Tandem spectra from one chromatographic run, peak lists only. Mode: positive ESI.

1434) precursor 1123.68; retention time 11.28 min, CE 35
strong (>30%): 1065.61 1066.65
medium (5-30%): 994.62 1105.64 1106.69
weak (<5%): 863.48 898.56 995.53 1037.52 1067.66

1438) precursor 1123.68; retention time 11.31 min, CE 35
strong (>30%): 1065.61 1066.67
medium (5-30%): 994.58 1105.68 1106.64
weak (<5%): 863.48 995.61 1037.67 1038.74 1067.67

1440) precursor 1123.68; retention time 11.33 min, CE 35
strong (>30%): 1065.61 1066.60
medium (5-30%): 994.60 1105.63 1106.67
weak (<5%): 995.54 1037.55 1038.70 1067.58 1095.76

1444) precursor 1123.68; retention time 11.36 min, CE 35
strong (>30%): 1065.59 1066.59
medium (5-30%): 994.51 1105.65 1106.66
weak (<5%): 995.62 1037.60 1038.70 1067.55 1095.65

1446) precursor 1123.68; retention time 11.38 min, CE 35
strong (>30%): 1065.59 1066.62
medium (5-30%): 994.64 1105.66 1106.67
weak (<5%): 995.56 1037.59 1038.66 1067.59 1095.65

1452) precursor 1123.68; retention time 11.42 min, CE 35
strong (>30%): 1065.62 1066.63
medium (5-30%): 994.54 1105.65 1106.70
weak (<5%): 995.67 1037.70 1067.71 1095.60 1096.62

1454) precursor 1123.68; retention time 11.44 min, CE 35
strong (>30%): 1065.59 1066.61
medium (5-30%): 994.59 1067.56 1105.56 1106.68
weak (<5%): 863.52 995.59 1037.57 1095.70

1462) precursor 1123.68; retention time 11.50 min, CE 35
strong (>30%): 1065.65 1066.64
medium (5-30%): 994.58 1067.64 1105.64 1106.67
weak (<5%): 995.54 1037.58 1095.62 1096.75

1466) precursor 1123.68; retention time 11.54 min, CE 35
strong (>30%): 1065.60 1066.61
medium (5-30%): 994.59 1067.56 1105.67 1106.67
weak (<5%): 995.65 1037.64 1038.76 1095.64

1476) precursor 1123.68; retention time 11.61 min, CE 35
strong (>30%): 1065.65 1066.64
medium (5-30%): 994.58 1105.71 1106.67
weak (<5%): 863.47 995.56 1037.65 1067.74 1095.65

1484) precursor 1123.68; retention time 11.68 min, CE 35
strong (>30%): 1065.67 1066.61
medium (5-30%): 994.59 1105.62 1106.64
weak (<5%): 995.60 1037.60 1067.64 1095.63 1096.79

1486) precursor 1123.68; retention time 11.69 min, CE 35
strong (>30%): 1065.60 1066.59
medium (5-30%): 994.57 1105.56 1106.67
weak (<5%): 995.50 1037.59 1038.57 1067.70 1095.65

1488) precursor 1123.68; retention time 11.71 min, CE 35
strong (>30%): 1065.58 1066.60
medium (5-30%): 994.47 1067.61 1105.62 1106.63
weak (<5%): 995.58 1037.64 1095.62 1096.73

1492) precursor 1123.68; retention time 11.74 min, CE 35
strong (>30%): 1065.60 1066.63
medium (5-30%): 994.54 1105.63 1106.62
weak (<5%): 863.46 995.58 1037.58 1067.62 1095.63

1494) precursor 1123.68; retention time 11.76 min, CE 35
strong (>30%): 1065.63 1066.61
medium (5-30%): 994.58 1067.59 1105.63 1106.63
weak (<5%): 863.50 995.62 1037.65 1095.57

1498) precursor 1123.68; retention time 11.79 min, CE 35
strong (>30%): 1065.62 1066.64
medium (5-30%): 994.56 1105.64 1106.63
weak (<5%): 995.69 1037.70 1038.69 1067.58 1095.59

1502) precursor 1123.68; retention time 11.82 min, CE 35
strong (>30%): 1065.64 1066.62
medium (5-30%): 994.58 1105.66 1106.64
weak (<5%): 995.62 1037.68 1038.66 1067.68 1095.57

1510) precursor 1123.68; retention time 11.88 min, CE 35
strong (>30%): 1065.60 1066.64
medium (5-30%): 994.59 1067.69 1105.58 1106.65
weak (<5%): 863.38 995.61 1037.63 1095.62

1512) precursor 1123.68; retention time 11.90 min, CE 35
strong (>30%): 1065.59 1066.60
medium (5-30%): 994.53 1105.58 1106.62
weak (<5%): 863.48 995.51 1037.55 1067.54 1095.57

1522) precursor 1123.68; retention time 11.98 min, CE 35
strong (>30%): 1065.60 1066.59
medium (5-30%): 994.63 1105.64 1106.65
weak (<5%): 995.55 1037.56 1038.64 1067.57 1095.68

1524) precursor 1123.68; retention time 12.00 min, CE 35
strong (>30%): 1065.61 1066.66
medium (5-30%): 994.53 1067.63 1105.61 1106.62
weak (<5%): 995.54 1037.58 1038.60 1095.68

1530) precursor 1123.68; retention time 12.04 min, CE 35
strong (>30%): 1065.67 1066.61
medium (5-30%): 994.59 1105.56 1106.66
weak (<5%): 863.54 995.58 1037.67 1067.69 1095.57

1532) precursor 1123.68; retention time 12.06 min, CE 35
strong (>30%): 1065.62 1066.61
medium (5-30%): 994.67 1105.63 1106.65
weak (<5%): 863.44 995.71 1037.63 1095.61

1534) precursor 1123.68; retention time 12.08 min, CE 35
strong (>30%): 1065.59 1066.57
medium (5-30%): 994.63 1105.55 1106.61
weak (<5%): 995.62 1037.56 1067.67 1095.68 1096.66

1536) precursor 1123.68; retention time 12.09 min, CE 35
strong (>30%): 1065.59 1066.60
medium (5-30%): 994.51 995.56 1105.62 1106.65
weak (<5%): 1037.58 1038.60 1067.71 1095.67

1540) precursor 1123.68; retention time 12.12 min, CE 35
strong (>30%): 1065.58 1066.62
medium (5-30%): 994.60 1105.65 1106.67
weak (<5%): 995.59 1037.63 1038.61 1067.56 1095.66

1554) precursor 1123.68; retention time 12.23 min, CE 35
strong (>30%): 1065.55 1066.61
medium (5-30%): 994.58 1105.66 1106.65
weak (<5%): 863.56 995.61 1037.64 1067.53 1095.65

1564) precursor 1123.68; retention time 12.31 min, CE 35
strong (>30%): 1065.64 1066.63
medium (5-30%): 994.57 995.70 1105.65 1106.73
weak (<5%): 1037.69 1038.59 1067.63 1095.59

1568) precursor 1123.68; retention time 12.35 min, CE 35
strong (>30%): 1065.66 1066.62
medium (5-30%): 994.62 1105.63 1106.70
weak (<5%): 995.59 1037.61 1038.61 1067.72 1095.65

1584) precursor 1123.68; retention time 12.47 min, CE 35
strong (>30%): 1065.61 1066.63
medium (5-30%): 994.57 1067.65 1105.65 1106.71
weak (<5%): 898.35 995.59 1037.66 1095.70

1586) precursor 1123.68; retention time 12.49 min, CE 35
strong (>30%): 1065.64 1066.62
medium (5-30%): 994.54 1105.62 1106.65
weak (<5%): 898.59 995.54 1037.60 1067.73 1095.67

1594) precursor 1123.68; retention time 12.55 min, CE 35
strong (>30%): 1065.56 1066.60
medium (5-30%): 994.53 1067.64 1105.60 1106.64
weak (<5%): 863.39 995.67 1037.57 1095.55

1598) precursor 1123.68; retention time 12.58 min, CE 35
strong (>30%): 1065.58 1066.60
medium (5-30%): 994.56 1067.57 1105.63 1106.66
weak (<5%): 863.44 995.67 1037.67 1096.71

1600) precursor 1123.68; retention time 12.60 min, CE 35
strong (>30%): 1065.66 1066.66
medium (5-30%): 994.55 1105.67 1106.68
weak (<5%): 863.50 995.59 1037.62 1067.74 1095.65

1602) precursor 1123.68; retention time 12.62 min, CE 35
strong (>30%): 1065.61 1066.58
medium (5-30%): 994.64 1105.63 1106.60
weak (<5%): 863.44 995.59 1037.62 1067.68 1095.55

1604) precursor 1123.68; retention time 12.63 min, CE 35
strong (>30%): 1065.60 1066.60
medium (5-30%): 994.63 1067.73 1105.66 1106.63
weak (<5%): 863.48 995.63 1037.65 1038.74

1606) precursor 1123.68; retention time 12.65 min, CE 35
strong (>30%): 1065.62 1066.61
medium (5-30%): 994.59 1105.65 1106.66
weak (<5%): 995.69 1037.62 1038.70 1067.73 1095.64

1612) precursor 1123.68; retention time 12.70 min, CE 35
strong (>30%): 1065.62 1066.54
medium (5-30%): 994.61 1105.63 1106.67
weak (<5%): 995.69 1037.59 1038.63 1067.55 1095.59

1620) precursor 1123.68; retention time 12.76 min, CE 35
strong (>30%): 1065.62 1066.65
medium (5-30%): 994.58 1105.67 1106.67
weak (<5%): 863.47 995.50 1037.62 1067.65 1095.61

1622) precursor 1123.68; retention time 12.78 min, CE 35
strong (>30%): 1065.60 1066.65
medium (5-30%): 994.56 1067.67 1105.63 1106.66
weak (<5%): 863.50 995.57 1037.59 1095.66

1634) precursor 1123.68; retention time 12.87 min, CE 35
strong (>30%): 1065.64 1066.63
medium (5-30%): 994.60 1105.69 1106.67
weak (<5%): 863.41 995.66 1037.60 1038.65 1095.70

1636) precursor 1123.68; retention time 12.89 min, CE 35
strong (>30%): 1065.64 1066.65
medium (5-30%): 994.51 995.59 1067.75 1105.64 1106.67
weak (<5%): 863.45 1037.63 1095.67

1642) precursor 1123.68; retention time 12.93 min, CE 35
strong (>30%): 1065.62 1066.64
medium (5-30%): 994.58 1067.57 1105.65 1106.67
weak (<5%): 863.43 995.51 1037.66 1038.61

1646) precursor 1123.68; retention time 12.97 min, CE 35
strong (>30%): 1065.64 1066.62
medium (5-30%): 994.58 1105.65 1106.68
weak (<5%): 995.60 1037.63 1038.72 1067.74 1095.65

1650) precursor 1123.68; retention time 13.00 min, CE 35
strong (>30%): 1065.56 1066.59
medium (5-30%): 994.64 1067.64 1105.68 1106.67
weak (<5%): 995.58 1037.75 1038.72 1095.62

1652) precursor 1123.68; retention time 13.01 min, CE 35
strong (>30%): 1065.53 1066.63
medium (5-30%): 994.58 1105.58 1106.61
weak (<5%): 863.44 995.55 1037.62 1067.67 1095.64

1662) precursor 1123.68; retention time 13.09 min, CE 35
strong (>30%): 1065.61 1066.62
medium (5-30%): 994.59 995.55 1105.58 1106.64
weak (<5%): 863.43 1037.67 1067.64 1095.59

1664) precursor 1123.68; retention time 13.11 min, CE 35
strong (>30%): 1065.64 1066.62
medium (5-30%): 994.60 1105.58 1106.61
weak (<5%): 995.57 1037.54 1038.72 1095.59 1096.63

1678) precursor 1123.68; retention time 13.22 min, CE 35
strong (>30%): 1065.58 1066.58
medium (5-30%): 994.61 1105.59 1106.62
weak (<5%): 863.45 995.66 1037.60 1067.71 1095.62

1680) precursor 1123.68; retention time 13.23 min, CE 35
strong (>30%): 1065.58 1066.64
medium (5-30%): 994.54 1105.69 1106.68
weak (<5%): 995.63 1037.70 1038.71 1067.62 1095.57

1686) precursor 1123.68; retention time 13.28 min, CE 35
strong (>30%): 1065.65 1066.61
medium (5-30%): 994.51 1105.62 1106.67
weak (<5%): 863.38 995.60 1037.67 1067.67 1095.63

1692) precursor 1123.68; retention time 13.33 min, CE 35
strong (>30%): 1065.59 1066.62
medium (5-30%): 994.50 1105.68 1106.71
weak (<5%): 995.48 1037.59 1038.55 1067.60 1095.64

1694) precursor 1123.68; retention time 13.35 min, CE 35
strong (>30%): 1065.58 1066.63
medium (5-30%): 994.59 1067.69 1105.62 1106.63
weak (<5%): 995.70 1037.60 1038.53 1095.72

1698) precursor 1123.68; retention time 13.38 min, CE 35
strong (>30%): 1065.63 1066.63
medium (5-30%): 994.60 1105.67 1106.68
weak (<5%): 995.62 1037.65 1038.58 1067.63 1095.68

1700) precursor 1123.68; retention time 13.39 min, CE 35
strong (>30%): 1065.53 1066.63
medium (5-30%): 994.64 1105.65 1106.59
weak (<5%): 863.50 995.56 1037.59 1067.68 1095.62

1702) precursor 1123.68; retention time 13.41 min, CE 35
strong (>30%): 1065.56 1066.59
medium (5-30%): 994.59 1105.59 1106.65
weak (<5%): 863.41 995.64 1037.65 1067.54 1095.64

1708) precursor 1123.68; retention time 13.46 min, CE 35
strong (>30%): 1065.60 1066.62
medium (5-30%): 994.49 1105.62 1106.62
weak (<5%): 995.62 1037.57 1038.65 1067.62 1095.68

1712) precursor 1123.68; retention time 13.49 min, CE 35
strong (>30%): 1065.57 1066.60
medium (5-30%): 994.62 1105.64 1106.67
weak (<5%): 995.56 1037.56 1038.55 1067.57 1095.64

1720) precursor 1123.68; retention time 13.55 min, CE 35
strong (>30%): 1065.63 1066.63
medium (5-30%): 994.59 1105.64 1106.68
weak (<5%): 863.43 995.71 1037.69 1067.68 1095.59

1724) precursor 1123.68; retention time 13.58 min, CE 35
strong (>30%): 1065.66 1066.64
medium (5-30%): 994.57 1067.75 1105.65 1106.62
weak (<5%): 863.69 995.62 1037.65 1095.70

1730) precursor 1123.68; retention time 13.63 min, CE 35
strong (>30%): 1065.62 1066.64
medium (5-30%): 994.52 1105.65 1106.67
weak (<5%): 995.55 1037.62 1038.65 1067.62 1095.71

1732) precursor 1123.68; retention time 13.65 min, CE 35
strong (>30%): 1065.59 1066.58
medium (5-30%): 994.62 1105.59 1106.55
weak (<5%): 995.53 1037.58 1038.68 1067.57 1095.52

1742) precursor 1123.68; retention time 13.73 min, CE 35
strong (>30%): 1065.62 1066.62
medium (5-30%): 994.58 1105.65 1106.66
weak (<5%): 863.48 995.66 1037.63 1067.60 1095.63

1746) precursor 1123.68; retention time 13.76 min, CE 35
strong (>30%): 1065.61 1066.56
medium (5-30%): 994.60 1105.64 1106.67
weak (<5%): 863.37 898.49 995.67 1037.60 1095.66

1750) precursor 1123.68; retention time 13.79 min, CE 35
strong (>30%): 1065.60 1066.60
medium (5-30%): 994.63 1105.60 1106.63
weak (<5%): 995.66 1037.58 1038.61 1067.60 1095.55

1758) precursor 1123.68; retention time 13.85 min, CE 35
strong (>30%): 1065.60 1066.59
medium (5-30%): 994.63 1067.59 1105.71 1106.69
weak (<5%): 995.58 1037.69 1038.68 1095.70

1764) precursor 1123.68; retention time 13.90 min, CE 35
strong (>30%): 1065.61 1066.62
medium (5-30%): 994.66 1067.60 1105.63 1106.69
weak (<5%): 863.49 995.60 1037.76 1095.62

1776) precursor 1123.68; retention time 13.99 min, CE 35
strong (>30%): 1065.57 1066.62
medium (5-30%): 994.62 1105.62 1106.61
weak (<5%): 995.63 1037.62 1067.60 1095.65 1096.71

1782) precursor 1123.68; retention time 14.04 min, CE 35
strong (>30%): 1065.57 1066.60
medium (5-30%): 994.57 1067.60 1105.63 1106.65
weak (<5%): 995.58 1037.54 1038.63 1095.64

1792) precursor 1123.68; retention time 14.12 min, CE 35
strong (>30%): 1065.66 1066.60
medium (5-30%): 994.64 995.65 1105.68 1106.67
weak (<5%): 1037.57 1038.70 1067.62 1095.62

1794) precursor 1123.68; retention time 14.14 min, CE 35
strong (>30%): 1065.65 1066.62
medium (5-30%): 994.57 1067.67 1105.66 1106.67
weak (<5%): 995.71 1037.65 1038.62 1095.55

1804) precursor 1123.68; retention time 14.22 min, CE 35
strong (>30%): 1065.61 1066.63
medium (5-30%): 994.65 1105.63 1106.66
weak (<5%): 995.57 1037.55 1038.64 1067.71 1095.68

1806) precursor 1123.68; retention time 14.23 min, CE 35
strong (>30%): 1065.58 1066.64
medium (5-30%): 994.59 1105.62 1106.67
weak (<5%): 863.47 995.75 1037.65 1067.61 1095.63

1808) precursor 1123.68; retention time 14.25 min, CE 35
strong (>30%): 1065.66 1066.66
medium (5-30%): 994.53 995.57 1067.70 1105.65 1106.67
weak (<5%): 1037.69 1038.66 1095.58

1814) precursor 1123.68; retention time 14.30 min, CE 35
strong (>30%): 1065.64 1066.63
medium (5-30%): 994.54 1105.59 1106.67
weak (<5%): 863.48 995.52 1037.57 1067.58 1095.65

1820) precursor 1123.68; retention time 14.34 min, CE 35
strong (>30%): 1065.60 1066.58
medium (5-30%): 994.60 1105.62 1106.66
weak (<5%): 863.52 995.67 1037.63 1038.57 1067.77

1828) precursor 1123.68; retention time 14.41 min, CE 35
strong (>30%): 1065.62 1066.63
medium (5-30%): 994.64 1067.58 1105.66 1106.64
weak (<5%): 995.64 1037.58 1038.55 1095.65

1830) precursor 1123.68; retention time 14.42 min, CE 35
strong (>30%): 1065.64 1066.65
medium (5-30%): 994.53 1105.64 1106.62
weak (<5%): 995.63 1037.66 1038.64 1067.61 1095.63

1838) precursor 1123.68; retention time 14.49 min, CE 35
strong (>30%): 1065.59 1066.59
medium (5-30%): 994.57 1067.62 1105.62 1106.66
weak (<5%): 863.42 995.55 1037.58 1038.56

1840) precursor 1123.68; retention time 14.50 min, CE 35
strong (>30%): 1065.55 1066.62
medium (5-30%): 994.57 1105.59 1106.68
weak (<5%): 995.46 1037.58 1038.57 1067.66 1095.68

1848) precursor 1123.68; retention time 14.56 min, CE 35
strong (>30%): 1065.65 1066.63
medium (5-30%): 994.54 1105.65 1106.68
weak (<5%): 995.55 1037.68 1067.72 1095.62 1096.71

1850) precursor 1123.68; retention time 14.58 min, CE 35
strong (>30%): 1065.60 1066.61
medium (5-30%): 994.57 1067.53 1105.63 1106.69
weak (<5%): 995.61 1037.70 1038.66 1095.60

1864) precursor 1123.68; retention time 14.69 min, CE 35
strong (>30%): 1065.58 1066.59
medium (5-30%): 994.58 1067.67 1105.60 1106.61
weak (<5%): 995.63 1038.61 1095.57 1096.76

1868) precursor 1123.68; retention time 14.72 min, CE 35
strong (>30%): 1065.64 1066.62
medium (5-30%): 994.55 1037.63 1105.61 1106.69
weak (<5%): 863.42 995.48 1067.65 1095.71

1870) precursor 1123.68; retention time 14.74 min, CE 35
strong (>30%): 1065.61 1066.62
medium (5-30%): 994.52 995.60 1105.62 1106.71
weak (<5%): 1037.61 1067.59 1095.59 1096.78

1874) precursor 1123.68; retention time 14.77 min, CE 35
strong (>30%): 1065.59 1066.63
medium (5-30%): 994.50 1105.62 1106.68
weak (<5%): 863.40 995.62 1037.63 1067.61 1095.58

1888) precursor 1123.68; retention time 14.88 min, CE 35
strong (>30%): 1065.59 1066.60
medium (5-30%): 994.65 1105.70 1106.64
weak (<5%): 995.75 1037.71 1038.67 1067.60 1095.61

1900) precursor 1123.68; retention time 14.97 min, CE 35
strong (>30%): 1065.62 1066.63
medium (5-30%): 994.55 1105.65 1106.63
weak (<5%): 995.62 1037.62 1067.73 1095.54 1096.67

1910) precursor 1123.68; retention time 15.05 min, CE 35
strong (>30%): 1065.61 1066.65
medium (5-30%): 994.46 1067.64 1105.62 1106.62
weak (<5%): 995.62 1037.65 1095.61 1096.66

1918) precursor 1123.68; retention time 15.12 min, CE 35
strong (>30%): 1065.65 1066.61
medium (5-30%): 994.51 1105.66 1106.65
weak (<5%): 863.47 995.65 1037.63 1095.65 1096.59

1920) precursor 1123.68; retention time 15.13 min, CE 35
strong (>30%): 1065.60 1066.59
medium (5-30%): 994.53 995.62 1105.62 1106.65
weak (<5%): 863.48 1037.62 1067.54 1095.64

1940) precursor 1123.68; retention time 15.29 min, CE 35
strong (>30%): 1065.56 1066.60
medium (5-30%): 994.58 1105.59 1106.56
weak (<5%): 995.64 1037.62 1067.68 1095.65 1096.65

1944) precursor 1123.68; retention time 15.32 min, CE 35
strong (>30%): 1065.60 1066.58
medium (5-30%): 994.67 1105.61 1106.62
weak (<5%): 995.64 1037.61 1038.68 1067.70 1095.60

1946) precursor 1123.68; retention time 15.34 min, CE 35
strong (>30%): 1065.63 1066.58
medium (5-30%): 994.51 1105.63 1106.61
weak (<5%): 863.53 995.52 1037.75 1067.67 1095.59

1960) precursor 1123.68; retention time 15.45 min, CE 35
strong (>30%): 1065.59 1066.59
medium (5-30%): 994.56 1105.63 1106.65
weak (<5%): 995.56 1037.66 1067.61 1095.61 1096.68

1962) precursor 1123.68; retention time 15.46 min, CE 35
strong (>30%): 1065.60 1066.56
medium (5-30%): 994.70 1105.64 1106.62
weak (<5%): 995.69 1037.63 1038.66 1067.63 1095.56

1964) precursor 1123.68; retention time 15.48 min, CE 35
strong (>30%): 1065.56 1066.62
medium (5-30%): 994.52 1105.66 1106.67
weak (<5%): 995.57 1037.69 1067.65 1095.64 1096.56

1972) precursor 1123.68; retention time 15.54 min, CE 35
strong (>30%): 1065.56 1066.60
medium (5-30%): 994.64 995.49 1105.59 1106.64
weak (<5%): 863.56 898.56 1037.57 1067.77

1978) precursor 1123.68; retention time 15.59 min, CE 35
strong (>30%): 1065.56 1066.61
medium (5-30%): 994.60 1105.63 1106.65
weak (<5%): 995.61 1037.59 1038.57 1067.58 1095.67

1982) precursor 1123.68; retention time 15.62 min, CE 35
strong (>30%): 1065.63 1066.60
medium (5-30%): 994.56 1105.59 1106.66
weak (<5%): 863.59 995.69 1037.64 1067.74 1095.59

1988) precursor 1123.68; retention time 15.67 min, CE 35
strong (>30%): 1065.55 1066.57
medium (5-30%): 994.63 1095.52 1105.59 1106.61
weak (<5%): 995.60 1037.62 1038.69 1067.70

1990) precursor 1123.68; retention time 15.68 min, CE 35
strong (>30%): 1065.60 1066.61
medium (5-30%): 994.60 1067.59 1105.67 1106.67
weak (<5%): 863.52 995.58 1037.60 1095.66

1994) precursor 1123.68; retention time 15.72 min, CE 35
strong (>30%): 1065.62 1066.63
medium (5-30%): 994.56 1105.62 1106.67
weak (<5%): 863.46 995.60 1037.57 1067.67 1095.74

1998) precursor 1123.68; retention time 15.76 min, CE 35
strong (>30%): 1065.57 1066.60
medium (5-30%): 994.54 1105.56 1106.60
weak (<5%): 863.39 995.72 1037.66 1067.66 1095.57

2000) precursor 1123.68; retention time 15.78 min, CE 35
strong (>30%): 1065.62 1066.64
medium (5-30%): 994.56 1105.67 1106.68
weak (<5%): 863.54 995.62 1037.70 1067.69 1095.71

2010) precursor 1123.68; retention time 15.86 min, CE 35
strong (>30%): 1065.66 1066.64
medium (5-30%): 994.54 1105.65 1106.67
weak (<5%): 570.69 995.57 1037.61 1067.62 1095.64

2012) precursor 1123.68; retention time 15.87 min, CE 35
strong (>30%): 1065.63 1066.62
medium (5-30%): 994.49 1105.62 1106.66
weak (<5%): 995.58 1037.63 1038.68 1067.67 1095.60

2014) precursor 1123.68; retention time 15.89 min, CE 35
strong (>30%): 1065.56 1066.58
medium (5-30%): 994.59 1105.59 1106.67
weak (<5%): 570.78 863.42 995.56 1067.51 1095.64

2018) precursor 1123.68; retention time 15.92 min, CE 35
strong (>30%): 1065.61 1066.60
medium (5-30%): 994.54 1105.66 1106.72
weak (<5%): 995.59 1037.66 1067.61 1095.60 1096.62

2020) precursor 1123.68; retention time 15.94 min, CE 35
strong (>30%): 1065.59 1066.61
medium (5-30%): 994.56 1105.62 1106.65
weak (<5%): 570.54 898.60 995.58 1037.62 1095.58

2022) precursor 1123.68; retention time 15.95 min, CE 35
strong (>30%): 1065.61 1066.64
medium (5-30%): 994.53 1037.64 1105.70 1106.68
weak (<5%): 570.57 995.56 1067.63 1095.81

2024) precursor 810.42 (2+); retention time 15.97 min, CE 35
strong (>30%): 680.06 736.52
medium (5-30%): 665.98 722.66 737.46 787.84 788.63 1065.49 1164.58 1221.58

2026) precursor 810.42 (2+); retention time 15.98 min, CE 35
strong (>30%): 679.81 736.54
medium (5-30%): 666.04 680.47 722.59 737.45 788.11 793.26 1164.48 1165.57

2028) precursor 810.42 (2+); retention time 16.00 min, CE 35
strong (>30%): 736.55
medium (5-30%): 666.45 679.73 680.44 722.58 737.55 787.85 788.61 1164.59 1165.65

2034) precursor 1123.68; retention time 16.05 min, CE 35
strong (>30%): 1065.62 1066.58
medium (5-30%): 994.64 1067.72 1105.65 1106.65
weak (<5%): 863.45 995.69 1037.72 1095.71

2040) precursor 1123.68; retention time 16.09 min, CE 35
strong (>30%): 1065.62 1066.63
medium (5-30%): 570.69 994.60 1105.68 1106.66
weak (<5%): 995.60 1037.68 1067.54 1095.58

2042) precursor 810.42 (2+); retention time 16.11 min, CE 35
strong (>30%): 680.01 736.54
medium (5-30%): 681.05 722.54 737.59 788.09 793.57 1065.49 1164.49 1165.57

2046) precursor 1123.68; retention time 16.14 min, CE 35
strong (>30%): 1065.65 1066.62
medium (5-30%): 994.58 1105.66 1106.67
weak (<5%): 570.67 995.58 1037.64 1095.55 1096.69

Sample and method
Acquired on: LTQ-FT (Thermo Fisher Scientific)
This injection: a blank or control run
Study: Arabidopsis thaliana leaf metabolite analysis
